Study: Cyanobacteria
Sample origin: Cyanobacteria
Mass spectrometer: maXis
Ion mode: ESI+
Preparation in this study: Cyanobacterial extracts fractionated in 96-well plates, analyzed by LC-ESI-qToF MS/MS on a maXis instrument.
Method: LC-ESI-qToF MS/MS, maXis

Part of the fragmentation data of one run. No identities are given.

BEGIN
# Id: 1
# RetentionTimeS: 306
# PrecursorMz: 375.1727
# m/z	rel. int.
235.133	100
223.136	66
313.210	49
373.199	46
373.229	46
288.170	42
263.120	39
318.939	34
327.970	32
284.049	31
152.083	31
225.862	30
329.255	30
179.112	28
232.020	28
329.170	28
195.123	28
373.166	27
240.199	27
333.414	27
228.213	26
202.035	26
END

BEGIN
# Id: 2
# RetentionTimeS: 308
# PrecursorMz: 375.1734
# m/z	rel. int.
235.133	100
373.196	34
288.173	32
307.200	29
131.051	26
298.927	26
346.237	25
254.872	24
291.155	22
196.106	22
287.121	21
278.176	21
315.005	21
244.014	20
372.164	20
249.150	20
310.180	20
223.957	19
299.162	19
236.132	19
298.988	19
144.045	19
END

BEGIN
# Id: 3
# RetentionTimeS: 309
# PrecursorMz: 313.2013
# m/z	rel. int.
311.257	100
311.164	53
311.114	52
293.214	39
281.262	38
229.988	36
252.147	36
310.952	36
107.966	35
131.023	32
155.065	31
235.137	31
304.979	31
228.911	31
203.157	29
218.945	29
290.171	29
210.127	29
256.113	28
263.928	28
311.200	28
269.922	28
END

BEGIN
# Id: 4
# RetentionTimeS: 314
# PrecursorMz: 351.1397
# m/z	rel. int.
289.184	100
214.917	85
329.869	78
157.102	77
283.077	77
304.885	77
288.921	76
249.059	73
309.115	73
273.225	69
235.132	68
313.981	68
259.113	66
282.017	66
159.076	63
233.156	63
302.895	61
305.285	61
302.042	60
305.132	60
320.070	60
320.899	60
END

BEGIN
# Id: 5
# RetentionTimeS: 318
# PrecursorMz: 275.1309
# m/z	rel. int.
273.050	100
236.150	25
215.154	25
151.872	24
198.946	24
251.922	23
265.094	23
196.971	22
170.013	21
239.739	21
251.199	21
135.114	21
211.971	21
132.176	19
153.091	19
221.118	19
231.936	19
257.961	19
264.160	19
158.961	19
163.141	19
180.989	19
END

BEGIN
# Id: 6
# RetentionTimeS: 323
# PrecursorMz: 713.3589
# m/z	rel. int.
570.096	100
591.814	92
281.209	91
711.352	89
711.392	88
546.208	85
656.708	80
183.122	76
582.861	76
634.817	76
682.736	76
574.835	74
647.022	74
276.932	73
543.941	73
629.233	73
599.227	71
693.764	71
261.103	70
673.272	70
360.241	68
500.381	68
END

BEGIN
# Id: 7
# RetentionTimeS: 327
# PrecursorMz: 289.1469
# m/z	rel. int.
220.938	100
286.312	53
273.221	51
153.098	48
260.143	46
229.222	44
256.725	41
287.319	39
158.066	39
179.072	39
256.037	39
226.131	38
199.154	37
153.029	36
247.168	36
287.090	36
235.173	35
274.790	35
212.944	35
200.924	34
256.078	34
109.098	32
END

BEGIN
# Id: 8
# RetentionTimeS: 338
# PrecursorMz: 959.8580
# m/z	rel. int.
797.122	100
518.961	92
893.378	92
201.054	89
746.008	83
397.239	78
656.234	77
762.204	77
694.052	73
856.691	73
448.212	72
894.169	72
326.131	70
839.424	70
894.258	70
514.830	69
635.283	67
744.725	67
786.391	67
854.595	67
487.086	66
633.769	66
END

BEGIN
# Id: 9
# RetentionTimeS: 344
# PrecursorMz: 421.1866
# m/z	rel. int.
321.140	100
288.924	97
341.203	69
295.153	54
327.203	52
419.239	50
193.088	49
380.705	48
334.826	47
384.251	47
294.291	47
225.055	46
337.158	46
273.173	45
308.903	44
373.211	44
343.016	43
364.761	43
394.253	43
178.883	42
291.145	42
337.926	42
END

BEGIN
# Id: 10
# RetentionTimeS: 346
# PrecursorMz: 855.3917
# m/z	rel. int.
307.153	100
777.740	49
852.478	44
853.467	44
121.102	42
535.243	40
783.825	40
389.207	39
552.310	39
764.634	37
295.122	37
175.030	36
295.255	36
359.081	35
436.216	35
780.641	35
347.258	34
701.382	34
761.885	34
783.652	34
788.328	34
720.744	33
END

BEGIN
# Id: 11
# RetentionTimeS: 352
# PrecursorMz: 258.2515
# m/z	rel. int.
256.304	100
234.945	68
189.167	67
256.266	61
207.134	44
237.161	43
149.139	42
252.226	41
199.103	40
202.046	39
162.981	38
214.920	38
200.073	37
207.971	37
137.100	36
198.929	36
117.869	36
205.204	36
206.181	36
249.165	36
203.103	34
218.945	34
END

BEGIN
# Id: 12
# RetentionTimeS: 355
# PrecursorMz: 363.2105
# m/z	rel. int.
361.236	100
226.949	28
159.116	22
357.962	16
133.111	16
110.058	15
277.134	15
313.287	15
250.134	15
290.988	15
318.022	14
251.144	14
275.956	13
123.019	13
275.146	13
279.189	13
339.746	13
304.089	13
315.192	13
158.971	12
188.906	12
306.953	12
END
